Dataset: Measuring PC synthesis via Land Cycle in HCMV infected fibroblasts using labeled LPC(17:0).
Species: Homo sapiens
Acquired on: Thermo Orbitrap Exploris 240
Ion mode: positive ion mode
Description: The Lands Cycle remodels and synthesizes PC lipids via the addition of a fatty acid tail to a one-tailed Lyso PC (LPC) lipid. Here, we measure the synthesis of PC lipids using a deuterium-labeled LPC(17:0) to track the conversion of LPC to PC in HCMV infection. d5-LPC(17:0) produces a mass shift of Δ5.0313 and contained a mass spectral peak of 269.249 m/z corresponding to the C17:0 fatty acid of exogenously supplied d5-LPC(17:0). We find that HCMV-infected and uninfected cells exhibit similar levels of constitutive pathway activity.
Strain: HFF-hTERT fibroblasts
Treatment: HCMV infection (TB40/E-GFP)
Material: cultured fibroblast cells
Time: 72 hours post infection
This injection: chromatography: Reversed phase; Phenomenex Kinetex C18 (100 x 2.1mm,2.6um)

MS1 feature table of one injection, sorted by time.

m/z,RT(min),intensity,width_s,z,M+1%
413.217,2.11,1.0e5,18,-,-
560.427,2.13,3.2e5,26,-,-
599.436,2.13,2.2e5,21,1,33
478.316,2.13,8.5e4,11,-,-
277.180,2.14,9.8e4,3,-,-
267.195,2.14,9.1e4,5,-,-
556.405,2.14,7.1e4,23,-,-
402.118,2.15,9.4e5,25,1,23
621.418,2.15,8.6e4,5,-,-
407.074,2.17,6.0e5,29,1,23
227.128,2.17,7.2e4,7,-,-
524.375,2.18,1.7e5,31,-,-
511.339,2.18,1.4e5,10,-,-
506.384,2.18,8.9e4,14,-,-
249.185,2.18,8.3e4,26,-,-
661.492,2.19,7.5e4,16,-,-
483.272,2.19,7.2e4,5,-,-
273.091,2.21,2.4e5,34,-,-
488.247,2.21,1.7e5,31,1,37
461.211,2.22,2.6e5,26,1,29
618.469,2.22,2.2e5,24,-,-
639.190,2.22,1.2e5,25,1,42
274.094,2.22,8.0e4,7,-,-
209.117,2.24,1.5e5,10,-,-
644.145,2.24,9.7e4,16,-,-
208.206,2.24,9.1e4,24,-,-
293.175,2.24,7.5e4,6,-,-
267.195,2.24,7.0e4,4,-,-
249.182,2.25,2.8e5,36,-,-
209.190,2.26,9.1e5,34,1,15
638.186,2.26,3.4e5,28,-,-
621.160,2.26,2.2e5,23,-,-
277.180,2.26,1.1e5,7,-,-
409.237,2.28,1.4e5,30,-,-
363.232,2.28,9.0e4,35,-,-
342.199,2.29,3.0e5,14,-,-
225.091,2.29,9.2e4,21,-,-
830.949,2.29,7.3e4,12,-,-
643.142,2.32,2.1e5,29,-,-
431.219,2.32,1.3e5,30,1,32
285.094,2.32,1.2e5,25,-,-
718.530,2.32,1.2e5,16,-,-
251.162,2.32,7.9e4,43,-,-
774.988,2.33,1.1e5,13,-,-
657.074,2.35,5.9e5,24,1,38
322.180,2.35,1.9e5,19,-,-
715.033,2.35,1.4e5,19,-,-
772.991,2.35,1.4e5,16,-,-
622.163,2.35,8.8e4,11,-,-
615.090,2.36,2.0e5,32,-,-
832.947,2.36,9.1e4,9,1,38
684.093,2.37,1.6e5,23,-,-
294.185,2.37,1.2e5,14,-,-
600.119,2.39,6.7e5,30,1,24
251.200,2.39,1.1e5,34,-,-
717.029,2.39,9.6e4,21,-,-
317.226,2.39,7.0e4,24,-,-
675.508,2.40,7.0e5,24,1,23
556.275,2.40,1.5e5,21,1,32
432.885,2.40,7.7e4,31,-,-
234.162,2.41,1.1e5,30,-,-
430.888,2.41,9.0e4,31,-,-
424.269,2.41,8.2e4,16,-,-
241.177,2.41,7.1e4,19,-,-
678.254,2.43,8.2e4,23,-,-
265.180,2.45,1.2e5,24,1,18
277.180,2.48,1.2e5,13,-,-
395.206,2.48,1.1e5,23,-,-
484.254,2.51,6.8e5,22,1,28
659.071,2.51,1.7e5,24,-,-
734.553,2.51,7.5e4,25,-,-
219.174,2.51,7.2e4,11,-,-
732.546,2.56,7.9e5,25,1,40
277.180,2.56,1.9e5,5,1,25
209.117,2.56,1.0e5,10,-,-
299.162,2.59,9.4e4,30,1,24
310.235,2.61,1.7e5,29,-,-
288.253,2.62,7.7e5,32,1,16
830.228,2.65,2.2e5,22,-,-
221.117,2.67,1.5e5,34,-,-
516.243,2.70,4.3e5,46,-,-
831.232,2.70,1.1e5,25,-,-
390.170,2.74,1.3e5,33,-,-
517.247,2.76,1.8e5,49,-,-
277.180,2.76,1.7e5,8,-,-
357.147,2.77,7.6e4,39,1,27
790.588,2.81,3.1e5,30,1,44
493.327,2.81,7.4e4,25,1,30
277.180,2.88,1.6e5,5,-,-
283.079,2.88,6.9e4,26,-,-
235.169,2.91,2.4e5,95,-,-
237.185,2.93,1.1e5,26,1,17
200.201,2.96,5.0e5,36,-,-
277.180,2.96,1.3e5,12,-,-
209.117,2.98,8.2e4,37,-,-
796.541,3.06,9.5e4,27,1,48
345.185,3.07,3.3e5,34,-,-
752.515,3.07,1.4e5,28,1,43
201.204,3.07,1.1e5,35,-,-
708.489,3.11,2.0e5,28,1,40
383.204,3.13,3.0e5,26,-,-
361.222,3.13,2.5e5,27,1,21
259.154,3.13,8.0e4,22,-,-
267.123,3.17,1.3e5,6,-,-
664.463,3.18,2.1e5,28,1,40
301.141,3.18,1.5e5,27,-,-
848.629,3.19,1.2e5,28,1,52
399.251,3.21,3.4e5,28,-,-
620.437,3.21,2.2e5,26,1,37
576.411,3.26,1.8e5,29,1,40
235.169,3.26,1.5e5,15,-,-
267.123,3.29,1.1e5,21,-,-
346.188,3.29,8.1e4,36,-,-
532.384,3.30,1.6e5,27,1,28
371.163,3.39,7.4e4,49,-,-
488.358,3.40,8.5e4,31,1,30
444.332,3.44,8.2e4,27,1,36
400.306,3.50,1.5e5,34,-,-
356.280,3.52,7.6e4,35,-,-
500.277,3.55,1.1e5,45,1,30
792.161,3.62,9.8e4,36,1,31
791.157,3.66,2.3e5,36,-,-
786.202,3.67,4.4e5,37,1,48
209.117,3.98,9.8e4,29,-,-
425.215,4.00,3.1e5,22,-,-
494.324,4.02,2.3e5,41,-,-
618.400,4.02,9.3e4,30,-,-
670.327,4.02,7.4e4,32,-,-
403.233,4.03,3.0e5,23,1,27
329.159,4.06,1.1e5,23,-,-
504.353,4.06,9.9e4,21,-,-
330.337,4.06,8.4e4,43,1,26
426.218,4.10,8.6e4,21,-,-
361.222,4.15,7.0e4,22,-,-
978.244,4.18,2.7e5,17,1,54
983.199,4.20,1.5e5,15,1,53
386.277,4.20,8.3e4,21,-,-
482.324,4.21,9.8e4,29,1,28
522.319,4.22,1.4e5,23,1,29
359.204,4.22,6.8e4,28,-,-
547.260,4.24,1.2e5,22,-,-
526.293,4.25,9.8e5,22,1,28
524.275,4.25,8.4e5,22,1,30
385.274,4.25,3.3e5,21,-,-
1171.290,4.25,1.3e5,12,1,51
510.257,4.25,1.3e5,21,-,-
568.340,4.25,1.0e5,19,-,-
548.275,4.26,4.2e5,23,1,33
361.274,4.26,3.6e5,23,1,31
544.340,4.26,3.2e5,24,1,32
570.257,4.26,2.2e5,24,1,33
546.257,4.29,3.8e5,23,-,-
385.178,4.29,7.5e4,25,-,-
228.232,4.31,3.9e5,11,-,-
412.342,4.31,2.2e5,23,-,-
1170.286,4.31,1.9e5,15,-,-
372.159,4.31,1.7e5,15,1,30
520.340,4.31,1.3e5,25,1,38
512.275,4.31,8.9e4,19,1,39
466.293,4.32,3.5e5,21,-,-
390.170,4.32,1.1e5,14,1,32
644.494,4.32,7.9e4,13,-,-
513.371,4.33,4.0e5,22,1,29
311.179,4.33,1.7e5,18,-,-
490.293,4.33,1.4e5,20,1,34
325.274,4.33,1.2e5,19,1,31
600.468,4.35,8.2e4,15,-,-
488.275,4.36,2.5e5,20,1,27
467.296,4.36,8.9e4,19,-,-
273.091,4.37,3.0e5,15,-,-
552.270,4.37,1.8e5,16,-,-
576.269,4.37,1.1e5,16,1,36
530.322,4.37,8.3e4,19,-,-
229.235,4.37,7.6e4,18,-,-
572.334,4.39,3.2e5,16,1,34
530.288,4.40,3.7e5,16,1,29
554.288,4.40,2.3e5,16,1,29
400.342,4.40,2.0e5,16,1,24
596.334,4.40,1.1e5,16,-,-
574.251,4.40,1.1e5,14,1,33
389.269,4.41,9.4e4,13,1,30
387.289,4.43,2.3e5,15,-,-
512.415,4.43,9.2e4,11,-,-
572.272,4.44,1.4e5,16,-,-
548.335,4.44,1.2e5,16,-,-
337.156,4.44,1.0e5,12,-,-
556.442,4.44,9.4e4,15,1,34
528.308,4.46,5.7e5,18,1,31
570.355,4.46,9.7e4,14,1,30
537.338,4.46,8.7e4,14,-,-
550.290,4.47,3.1e5,16,1,26
896.462,4.47,2.3e5,7,1,51
346.331,4.47,2.2e5,17,-,-
494.288,4.47,8.3e4,15,-,-
706.452,4.48,1.0e5,10,1,70
690.457,4.48,7.8e4,11,1,40
468.389,4.48,7.6e4,16,-,-
274.094,4.48,7.1e4,16,-,-
316.178,4.50,2.8e5,13,-,-
536.335,4.50,2.7e5,15,-,-
